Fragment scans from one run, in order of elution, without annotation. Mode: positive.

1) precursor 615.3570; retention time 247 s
m/z (Th): 133.084, 255.067, 335.097, 349.198, 394.211
Height: 100, 33, 52, 56, 33

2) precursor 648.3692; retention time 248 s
m/z (Th): 89.060, 124.079, 133.085, 144.076, 155.100, 177.111, 221.140, 337.109, 646.355, 648.367
Height: 1, 1, 1, 1, 3, 1, 1, 6, 1, 100

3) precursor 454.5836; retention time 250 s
m/z (Th): 89.059, 131.001, 160.996, 179.005, 230.058, 233.070, 249.145, 277.098, 452.275, 452.904
Height: 82, 87, 74, 86, 100, 99, 66, 74, 59, 66

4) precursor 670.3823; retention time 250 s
m/z (Th): 89.060, 133.086, 166.090, 221.140, 667.367, 670.380
Height: 3, 7, 3, 2, 3, 100

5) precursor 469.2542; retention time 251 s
m/z (Th): 133.089, 177.113, 218.098, 231.098, 233.070, 467.253, 469.254
Height: 21, 15, 12, 14, 34, 54, 100

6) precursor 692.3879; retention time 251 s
m/z (Th): 89.059, 133.084, 146.093, 155.096, 485.214, 689.364, 689.881, 690.281, 692.387
Height: 4, 3, 2, 2, 2, 2, 2, 2, 100

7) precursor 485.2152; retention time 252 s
m/z (Th): 133.083, 233.074, 337.098, 482.255, 485.214
Height: 12, 14, 8, 25, 100

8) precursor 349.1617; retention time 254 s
m/z (Th): 133.103, 233.073, 249.144, 261.104, 291.158, 333.202, 349.162
Height: 2, 2, 1, 3, 1, 3, 100

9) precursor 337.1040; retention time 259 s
m/z (Th): 160.989, 249.047, 335.183, 337.105
Height: 4, 3, 100, 17

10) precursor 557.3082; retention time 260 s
m/z (Th): 89.058, 102.068, 124.082, 133.087, 146.093, 166.090, 177.111, 233.076, 555.290, 557.308
Height: 31, 13, 9, 40, 12, 9, 25, 10, 17, 100

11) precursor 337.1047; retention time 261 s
m/z (Th): 160.992, 179.000, 215.021, 235.094, 335.182, 337.103
Height: 7, 4, 3, 3, 100, 16

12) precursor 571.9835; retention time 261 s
m/z (Th): 89.059, 133.084, 144.078, 166.088, 177.112, 349.187, 365.133, 569.980, 570.309, 571.981
Height: 10, 26, 13, 5, 8, 6, 16, 8, 18, 100

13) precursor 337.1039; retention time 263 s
m/z (Th): 105.032, 160.992, 179.000, 273.097, 335.182, 337.104
Height: 3, 3, 4, 3, 100, 12

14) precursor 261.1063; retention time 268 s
m/z (Th): 91.053, 105.034, 117.003, 160.987, 166.944, 179.000, 179.998, 198.013, 229.048, 261.106
Height: 2, 5, 2, 4, 2, 10, 2, 2, 3, 100

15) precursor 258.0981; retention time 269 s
m/z (Th): 77.038, 105.031, 149.011, 160.990, 163.074, 178.999, 184.000, 197.012, 215.023
Height: 13, 100, 10, 61, 12, 58, 10, 32, 18

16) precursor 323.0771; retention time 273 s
m/z (Th): 112.990, 160.989, 175.006, 178.999, 180.001, 193.015, 197.010, 215.020, 277.070, 295.082
Height: 5, 100, 8, 100, 7, 8, 69, 24, 6, 8

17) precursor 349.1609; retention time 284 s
m/z (Th): 105.031, 111.078, 137.023, 149.059, 181.049, 233.078, 276.982, 347.141, 347.182, 349.159
Height: 7, 5, 38, 20, 36, 7, 6, 14, 8, 100

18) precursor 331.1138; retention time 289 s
m/z (Th): 95.086, 105.032, 143.085, 149.057, 163.075, 331.112
Height: 5, 10, 5, 6, 5, 100

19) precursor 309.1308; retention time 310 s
m/z (Th): 84.958, 183.069, 201.085, 219.089, 237.092, 309.131
Height: 5, 8, 6, 10, 5, 100

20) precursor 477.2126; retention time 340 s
m/z (Th): 105.032, 149.059, 150.062, 163.074, 193.049, 257.100, 355.169, 361.125, 415.188, 477.209
Height: 24, 100, 8, 5, 5, 8, 5, 9, 4, 33

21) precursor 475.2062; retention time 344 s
m/z (Th): 105.033, 149.023, 161.037, 163.075, 164.078, 257.100, 355.170, 361.128, 415.187, 475.209
Height: 30, 64, 74, 100, 27, 58, 68, 45, 80, 83

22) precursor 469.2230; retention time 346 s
m/z (Th): 105.034, 149.058, 150.061, 187.226, 259.133, 260.135, 261.109, 303.160, 304.159, 467.171
Height: 5, 26, 6, 5, 100, 21, 7, 42, 9, 8

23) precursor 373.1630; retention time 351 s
m/z (Th): 121.028, 149.058, 163.078, 179.070, 343.179, 358.203, 373.163
Height: 7, 4, 5, 5, 6, 12, 100

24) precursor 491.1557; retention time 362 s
m/z (Th): 105.033, 149.060, 160.991, 179.002, 267.055, 334.097, 335.100, 371.081, 475.109, 476.113
Height: 57, 86, 14, 11, 10, 100, 11, 23, 54, 15

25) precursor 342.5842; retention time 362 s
m/z (Th): 105.033, 149.060, 150.063, 182.974, 194.973, 212.984, 220.989, 239.001, 265.015, 283.027
Height: 100, 73, 10, 8, 10, 11, 14, 14, 15, 12

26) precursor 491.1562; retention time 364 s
m/z (Th): 105.033, 149.059, 160.992, 179.001, 249.044, 267.056, 334.098, 371.081, 475.109, 476.112
Height: 50, 83, 14, 11, 12, 11, 100, 17, 42, 13

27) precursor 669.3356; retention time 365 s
m/z (Th): 337.105, 338.111, 353.082, 355.218, 356.226, 357.196, 373.228, 374.232, 391.236, 669.337
Height: 40, 28, 20, 58, 13, 8, 100, 18, 20, 14

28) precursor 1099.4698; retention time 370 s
m/z (Th): 477.277, 525.168, 783.430, 919.396, 979.427, 980.418, 1039.443, 1040.454, 1041.468, 1099.464
Height: 2, 2, 2, 3, 7, 2, 16, 9, 2, 100

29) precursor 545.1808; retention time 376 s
m/z (Th): 105.033, 147.042, 149.060, 233.078, 335.130, 337.106, 338.112, 423.137, 543.334, 545.180
Height: 8, 11, 16, 18, 8, 100, 11, 7, 15, 84

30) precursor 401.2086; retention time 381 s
m/z (Th): 105.033, 149.060, 160.992, 179.005, 217.074, 271.070, 345.147, 346.152, 381.300, 401.208
Height: 6, 14, 8, 5, 4, 6, 37, 6, 3, 100

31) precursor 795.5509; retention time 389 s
m/z (Th): 183.117, 265.104, 321.161, 337.107, 377.226, 793.486, 793.978, 795.551
Height: 2, 2, 1, 1, 1, 3, 1, 100

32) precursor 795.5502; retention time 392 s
m/z (Th): 337.104, 792.470, 792.975, 793.470, 793.972, 795.552
Height: 1, 1, 2, 1, 1, 100

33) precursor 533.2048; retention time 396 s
m/z (Th): 105.033, 106.037, 160.992, 163.076, 164.078, 362.128, 399.114, 503.143, 504.148, 531.363
Height: 100, 10, 10, 64, 8, 30, 9, 93, 25, 10

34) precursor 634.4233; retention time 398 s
m/z (Th): 142.086, 154.087, 155.091, 172.098, 337.108, 365.137, 424.347, 436.344, 454.356, 455.358
Height: 52, 100, 9, 21, 13, 20, 20, 16, 55, 14

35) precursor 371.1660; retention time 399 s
m/z (Th): 91.052, 105.033, 158.996, 163.076, 371.164
Height: 8, 18, 4, 11, 100

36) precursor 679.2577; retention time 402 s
m/z (Th): 319.199, 335.220, 337.107, 337.208, 338.111, 339.162, 365.139, 366.143, 676.410, 676.908
Height: 8, 4, 33, 14, 7, 6, 100, 22, 7, 6

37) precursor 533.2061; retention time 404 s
m/z (Th): 105.034, 160.992, 163.076, 301.111, 362.130, 381.104, 399.115, 503.143, 504.146, 521.153
Height: 93, 13, 100, 25, 56, 33, 33, 90, 28, 16

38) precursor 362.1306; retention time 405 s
m/z (Th): 77.039, 105.034, 106.037, 160.992, 163.076, 164.079, 179.003, 197.014, 215.024, 243.100
Height: 2, 100, 8, 20, 55, 5, 16, 14, 6, 10

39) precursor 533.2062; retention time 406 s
m/z (Th): 105.034, 160.992, 163.076, 301.111, 362.130, 381.105, 399.115, 503.143, 504.147, 521.154
Height: 88, 13, 100, 23, 44, 34, 33, 86, 26, 14

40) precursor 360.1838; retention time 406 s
m/z (Th): 105.034, 106.037, 160.992, 163.076, 164.080, 179.003, 197.014, 215.026
Height: 100, 7, 21, 64, 5, 17, 13, 8

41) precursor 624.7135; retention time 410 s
m/z (Th): 89.060, 133.087, 177.114, 477.994, 540.010, 558.022, 622.035, 622.698, 623.037, 624.704
Height: 2, 4, 2, 4, 10, 3, 100, 8, 24, 58

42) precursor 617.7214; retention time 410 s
m/z (Th): 89.060, 121.065, 133.086, 177.114, 407.208, 451.233, 495.262, 540.012, 595.352, 595.691
Height: 60, 43, 100, 52, 53, 47, 37, 95, 55, 39

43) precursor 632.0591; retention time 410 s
m/z (Th): 89.060, 133.087, 319.197, 337.208, 365.140, 451.236, 610.028, 610.364, 610.697, 611.032
Height: 29, 50, 26, 51, 42, 38, 100, 100, 49, 24

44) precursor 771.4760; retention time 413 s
m/z (Th): 89.060, 121.066, 133.087, 177.114, 247.208, 291.236, 768.464, 768.968, 769.474, 771.472
Height: 2, 1, 3, 1, 2, 1, 1, 2, 1, 100

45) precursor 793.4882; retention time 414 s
m/z (Th): 89.061, 133.087, 177.113, 247.209, 291.237, 727.443, 790.480, 790.984, 791.489, 793.486
Height: 2, 4, 2, 2, 1, 1, 2, 2, 1, 100

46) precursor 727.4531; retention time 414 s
m/z (Th): 89.061, 121.067, 133.088, 177.115, 247.211, 291.237, 724.444, 724.943, 725.448, 727.451
Height: 1, 1, 3, 1, 1, 1, 2, 1, 1, 100

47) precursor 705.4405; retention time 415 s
m/z (Th): 89.061, 121.066, 133.088, 177.115, 247.211, 291.237, 365.143, 702.428, 702.931, 705.438
Height: 1, 1, 2, 1, 1, 1, 2, 2, 1, 100

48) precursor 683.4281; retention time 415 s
m/z (Th): 89.061, 121.067, 133.088, 177.116, 247.210, 291.237, 680.414, 680.917, 681.420, 683.423
Height: 1, 1, 3, 1, 2, 1, 2, 1, 1, 100

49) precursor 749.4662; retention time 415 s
m/z (Th): 89.061, 133.089, 177.115, 247.210, 291.236, 705.439, 746.453, 746.960, 747.462, 749.464
Height: 1, 2, 1, 1, 1, 1, 1, 1, 1, 100

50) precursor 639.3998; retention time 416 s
m/z (Th): 89.061, 121.066, 133.088, 177.116, 247.211, 291.237, 636.388, 636.889, 637.392, 639.396
Height: 1, 1, 2, 1, 1, 1, 2, 2, 1, 100

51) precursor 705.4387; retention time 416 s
m/z (Th): 89.061, 133.088, 177.116, 247.211, 291.237, 365.143, 366.146, 702.431, 702.929, 705.437
Height: 1, 2, 1, 1, 1, 5, 1, 2, 1, 100

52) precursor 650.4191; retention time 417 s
m/z (Th): 89.061, 133.088, 177.116, 247.210, 291.238, 407.213, 451.240, 495.266, 617.381, 617.884
Height: 48, 77, 40, 53, 35, 57, 61, 41, 100, 70

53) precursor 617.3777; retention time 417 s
m/z (Th): 89.060, 121.066, 133.087, 177.114, 247.208, 540.014, 614.369, 614.869, 615.371, 617.376
Height: 1, 1, 2, 1, 1, 1, 2, 2, 1, 100

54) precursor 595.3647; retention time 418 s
m/z (Th): 89.060, 121.065, 133.086, 177.113, 247.208, 291.235, 592.354, 592.855, 593.357, 595.363
Height: 1, 1, 2, 1, 1, 1, 3, 1, 1, 100

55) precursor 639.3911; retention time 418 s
m/z (Th): 89.060, 121.065, 133.087, 177.113, 247.207, 365.140, 636.381, 636.885, 637.384, 639.389
Height: 1, 1, 2, 1, 1, 1, 2, 2, 1, 100

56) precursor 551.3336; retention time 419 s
m/z (Th): 89.060, 121.065, 133.086, 177.112, 247.206, 548.323, 548.825, 549.326, 551.332
Height: 2, 2, 2, 1, 1, 3, 2, 1, 100

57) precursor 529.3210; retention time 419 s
m/z (Th): 89.060, 121.064, 133.086, 165.090, 177.111, 247.207, 526.311, 526.812, 527.314, 529.319
Height: 1, 2, 2, 1, 1, 1, 4, 3, 1, 100

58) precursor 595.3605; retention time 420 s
m/z (Th): 89.059, 121.065, 133.086, 177.112, 291.232, 319.224, 592.353, 592.854, 593.357, 595.359
Height: 1, 1, 2, 1, 1, 1, 3, 2, 1, 100

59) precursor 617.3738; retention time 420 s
m/z (Th): 133.086, 319.227, 477.991, 540.008, 558.018, 614.365, 614.697, 615.032, 615.369, 617.373
Height: 4, 6, 2, 7, 2, 3, 3, 4, 3, 100

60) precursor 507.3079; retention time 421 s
m/z (Th): 89.060, 121.063, 133.086, 397.176, 415.187, 433.196, 504.300, 504.802, 505.301, 507.307
Height: 2, 3, 2, 2, 2, 4, 4, 3, 2, 100

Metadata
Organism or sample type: Homo sapiens
MS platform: maXis
Treatment: after probiotic supplement
Material: rectal swab
Method: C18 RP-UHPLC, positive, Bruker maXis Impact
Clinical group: pregnant
Study: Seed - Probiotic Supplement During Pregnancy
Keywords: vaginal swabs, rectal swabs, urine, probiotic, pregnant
